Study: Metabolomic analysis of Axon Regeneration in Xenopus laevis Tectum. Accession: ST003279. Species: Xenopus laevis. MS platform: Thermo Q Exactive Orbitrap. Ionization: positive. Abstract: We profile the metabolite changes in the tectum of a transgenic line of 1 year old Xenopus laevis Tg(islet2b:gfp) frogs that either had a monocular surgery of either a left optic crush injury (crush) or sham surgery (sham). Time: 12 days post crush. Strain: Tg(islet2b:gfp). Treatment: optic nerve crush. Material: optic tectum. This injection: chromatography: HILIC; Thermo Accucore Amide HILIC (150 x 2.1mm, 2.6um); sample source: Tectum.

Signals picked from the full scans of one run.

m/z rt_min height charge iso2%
104.1073 0.10 7.7e6 - -
86.0969 0.10 2.0e6 1 -
104.1071 0.22 8.7e6 1 1
284.3303 0.24 5.8e7 - -
332.3302 0.24 8.9e6 1 2
304.2990 0.24 6.7e6 1 2
105.0425 0.24 6.0e6 1 -
146.1172 0.24 4.2e6 1 -
298.3096 0.24 3.9e6 1 3
83.0608 0.24 3.7e6 1 -
105.1105 0.24 3.4e6 1 -
88.1125 0.24 3.3e6 1 -
167.1539 0.24 3.3e6 1 2
282.3148 0.24 2.0e6 1 13
104.1071 0.29 6.9e6 - -
74.0970 0.38 6.0e6 1 -
285.3336 0.38 4.2e6 - -
102.0915 0.38 3.4e6 1 -
74.0969 0.40 2.2e6 1 -
104.1071 0.47 2.9e6 - -
104.1071 0.67 7.6e6 1 1
105.0425 0.69 2.6e6 1 -
284.3305 0.71 4.7e7 1 2
104.1072 0.71 3.2e7 1 -
74.0970 0.71 1.0e7 1 -
86.0969 0.71 9.4e6 1 -
332.3303 0.71 7.0e6 1 3
304.2991 0.71 6.1e6 1 2
102.0916 0.71 5.7e6 1 -
256.2993 0.71 4.2e6 1 2
146.1173 0.71 3.4e6 1 -
298.3098 0.71 3.4e6 1 2
205.0790 0.71 3.0e6 1 -
279.0927 0.71 2.9e6 1 -
167.1540 0.71 2.4e6 1 2
113.1075 0.71 2.2e6 1 -
104.1072 0.80 2.2e7 1 -
102.0916 0.80 3.8e6 1 -
205.0790 0.80 2.1e6 1 3
104.1073 0.81 2.3e7 1 -
105.0425 0.81 2.0e6 1 -
86.0968 0.83 3.2e6 1 -
284.3303 1.04 8.7e6 - -
104.1072 1.04 4.1e6 - -
205.0789 1.04 2.9e6 1 4
104.1071 1.20 2.8e6 - -
284.3304 1.22 1.8e7 1 2
102.0916 1.22 4.6e6 1 -
205.0789 1.22 3.9e6 1 4
332.3302 1.22 2.8e6 1 3
304.2990 1.22 2.4e6 1 2
83.0608 1.22 2.3e6 - -
344.2266 1.37 5.0e6 1 1
300.2006 1.37 4.9e6 1 1
305.1559 1.37 2.6e6 1 -
256.1745 1.37 2.4e6 1 -
284.3306 1.48 3.5e7 1 2
344.2269 1.48 1.4e7 1 -
300.2009 1.48 1.0e7 1 1
305.1564 1.48 6.8e6 1 -
261.1304 1.48 5.4e6 1 -
256.1750 1.48 5.3e6 1 -
332.3305 1.48 5.0e6 1 2
86.0969 1.48 4.9e6 1 -
304.2993 1.48 4.7e6 1 2
349.1826 1.48 4.6e6 1 -
102.0916 1.48 3.8e6 1 -
365.1565 1.48 3.8e6 1 5
409.1823 1.48 3.5e6 1 6
256.2994 1.48 3.4e6 1 -
393.2083 1.48 3.3e6 1 -
74.0970 1.48 3.2e6 - -
146.1174 1.48 3.0e6 1 -
298.3099 1.48 2.9e6 1 -
217.1043 1.48 2.6e6 1 -
321.1304 1.48 2.6e6 1 6
205.0791 1.48 2.3e6 1 3
167.1541 1.48 2.2e6 1 -
105.0425 1.53 2.8e6 1 -
453.2082 1.53 2.3e6 1 7
284.3304 1.60 3.2e7 1 2
104.1072 1.60 3.1e7 1 -
388.2529 1.60 1.6e7 1 2
432.2791 1.60 1.6e7 - -
344.2269 1.60 1.4e7 1 -
86.0969 1.60 9.3e6 1 -
300.2009 1.60 8.7e6 1 1
102.0916 1.60 6.6e6 1 -
305.1563 1.60 5.1e6 1 -
332.3303 1.60 4.6e6 1 2
105.0425 1.60 4.5e6 1 -
256.1748 1.60 4.3e6 1 -
349.1824 1.60 4.0e6 1 -
304.2991 1.60 4.0e6 1 -
261.1303 1.60 3.6e6 1 -
409.1824 1.60 3.5e6 1 7
393.2084 1.60 3.5e6 1 -
453.2084 1.60 3.5e6 1 6
365.1564 1.60 3.3e6 1 6
83.0609 1.60 2.9e6 1 -
256.2992 1.60 2.9e6 1 -
437.2345 1.60 2.6e6 1 -
298.3097 1.60 2.5e6 1 -
146.1173 1.60 2.4e6 1 -
497.2346 1.60 2.4e6 1 5
321.1303 1.60 2.1e6 1 6
284.3303 1.69 5.3e7 1 2
104.1071 1.69 3.6e7 1 -
332.3301 1.69 8.2e6 1 2
105.0424 1.69 7.9e6 1 -
74.0970 1.69 7.1e6 1 -
102.0915 1.69 6.5e6 1 -
300.2007 1.69 6.5e6 1 -
304.2989 1.69 6.4e6 1 2
453.2082 1.69 6.3e6 1 6
305.1561 1.69 5.7e6 1 -
409.1822 1.69 5.3e6 1 7
497.2344 1.69 5.2e6 1 4
365.1561 1.69 4.9e6 1 8
349.1822 1.69 4.7e6 1 -
256.2991 1.69 4.7e6 1 -
83.0608 1.69 4.7e6 1 -
298.3095 1.69 4.3e6 1 -
393.2082 1.69 4.3e6 1 2
261.1301 1.69 3.9e6 1 -
437.2344 1.69 3.7e6 1 2
146.1172 1.69 3.5e6 1 -
256.1746 1.69 3.3e6 1 -
541.2604 1.69 3.1e6 1 7
321.1301 1.69 3.0e6 1 8
481.2605 1.69 3.0e6 1 3
433.2823 1.69 2.4e6 1 -
79.9902 1.69 2.4e6 - -
167.1539 1.69 1.9e6 1 -
300.3252 1.69 1.9e6 1 -
476.3050 1.70 1.1e7 1 4
104.1072 1.77 2.4e6 - -
86.0968 1.83 2.3e6 1 -
284.3302 1.84 3.1e7 1 2
520.3312 1.84 1.0e7 1 4
564.3572 1.84 8.4e6 1 5
344.2268 1.84 6.8e6 1 1
300.2007 1.84 4.1e6 1 -
304.2989 1.84 3.5e6 1 3
608.3831 1.84 3.4e6 1 7
305.1561 1.84 2.7e6 1 -
256.2990 1.84 2.6e6 1 2
497.2344 1.84 2.3e6 1 8
453.2083 1.84 2.2e6 1 8
298.3095 1.84 2.2e6 1 -
541.2605 1.84 2.2e6 1 6
349.1822 1.84 2.0e6 1 -
261.1301 1.84 2.0e6 1 -
256.1746 1.84 2.0e6 1 -
393.2082 1.84 1.9e6 1 -
284.3301 1.98 7.8e6 - -
104.1071 1.98 5.0e6 1 -
284.3308 2.05 1.9e8 - -
332.3307 2.05 1.1e8 1 3
104.1074 2.05 3.6e7 1 -
360.3619 2.05 3.3e7 1 3
304.2995 2.05 2.4e7 1 2
256.2996 2.05 1.9e7 1 -
146.1175 2.05 1.7e7 - -
136.0618 2.05 1.5e7 1 -
298.3102 2.05 1.4e7 1 -
105.0426 2.05 1.0e7 1 -
344.2275 2.05 1.0e7 1 -
388.2535 2.05 9.9e6 1 -
167.1542 2.05 9.3e6 - -
300.2014 2.05 8.8e6 1 -
432.2797 2.05 8.7e6 1 3
113.1076 2.05 8.4e6 1 -
365.1569 2.05 8.3e6 - -
409.1829 2.05 8.2e6 1 -
453.2090 2.05 8.2e6 1 -
476.3058 2.05 7.9e6 1 3
349.1829 2.05 7.9e6 1 -
497.2353 2.05 7.7e6 1 -
279.0932 2.05 7.4e6 1 -
520.3319 2.05 7.3e6 1 4
564.3581 2.05 6.8e6 1 5
102.0917 2.05 6.6e6 1 -
393.2089 2.05 6.5e6 1 -
205.0793 2.05 6.5e6 - -
74.0970 2.05 6.4e6 - -
541.2615 2.05 6.3e6 1 -
86.0970 2.05 6.2e6 - -
608.3841 2.05 5.9e6 1 5
321.1308 2.05 5.7e6 1 -
300.3258 2.05 5.6e6 1 -
282.3154 2.05 5.4e6 1 12
217.1046 2.05 5.4e6 - -
256.1753 2.05 5.1e6 1 -
585.2876 2.05 5.1e6 1 -
437.2351 2.05 4.7e6 1 -
629.3137 2.05 4.4e6 1 -
263.0886 2.05 4.1e6 1 -
481.2613 2.05 3.8e6 1 -
233.2011 2.05 3.7e6 - -
